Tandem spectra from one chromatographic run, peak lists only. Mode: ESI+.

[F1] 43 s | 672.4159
73.0312 [469]
89.0582 [999]
133.0838 [790]
137.0579 [412]
155.0686 [362]
220.9583 [187]
255.1426 [401]
325.0454 [807]
327.2017 [246]
521.2123 [235]
527.1523 [116]
531.2869 [154]
581.2106 [507]
590.1345 [230]

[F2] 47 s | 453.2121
84.0518 [53]
306.0919 [41]
390.3116 [179]
435.3323 [49]
444.3354 [84]
453.2097 [999]

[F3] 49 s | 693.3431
73.0270 [152]
73.0647 [739]
87.0417 [407]
103.0407 [420]
133.0859 [769]
157.0867 [741]
177.1120 [696]
393.2107 [670]
600.1063 [281]
676.3841 [182]
677.1347 [136]
693.3351 [999]

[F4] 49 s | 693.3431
89.1221 [63]
177.1099 [62]
221.1349 [110]
241.9662 [51]
350.1824 [186]
384.6568 [67]
676.3936 [124]
677.3921 [185]
693.3365 [999]

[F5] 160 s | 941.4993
169.0510 [55]
738.7248 [87]
881.1896 [58]
924.5842 [90]
941.4885 [999]

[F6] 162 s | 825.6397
199.1326 [257]
341.2710 [218]
358.2853 [164]
359.2422 [69]
359.2916 [436]
377.2971 [999]
378.3133 [50]
703.4269 [180]

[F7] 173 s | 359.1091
107.0845 [457]
150.1350 [999]

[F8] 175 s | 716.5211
101.0592 [392]
133.0841 [143]
260.1566 [157]
309.2260 [121]
561.2997 [171]
689.9344 [175]
711.9803 [94]
716.5153 [999]

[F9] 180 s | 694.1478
69.0329 [154]
171.1110 [117]
321.1304 [87]
399.1769 [65]
509.3508 [36]
677.4352 [75]
694.1406 [999]

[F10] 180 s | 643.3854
93.0675 [56]
117.0902 [90]
144.0641 [36]
157.1026 [206]
282.1867 [59]
293.2044 [78]
332.0847 [35]
375.1165 [57]
426.3128 [114]
455.3379 [153]
485.1660 [57]
561.3978 [219]
615.4023 [87]
643.3792 [999]

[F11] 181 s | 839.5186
109.0625 [240]
321.2355 [97]
513.2468 [94]
796.3535 [149]
812.5771 [156]
825.3594 [265]
839.5078 [999]

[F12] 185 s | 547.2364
451.3652 [89]
453.2070 [70]
468.3907 [130]
547.2327 [999]

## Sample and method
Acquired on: 6560 Q-TOF LC/MS
Study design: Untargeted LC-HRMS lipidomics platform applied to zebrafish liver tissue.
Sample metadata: run type: pooled QC
Title: Lipidomics of zebrafish liver tissues
Keywords: lipidomics
MassIVE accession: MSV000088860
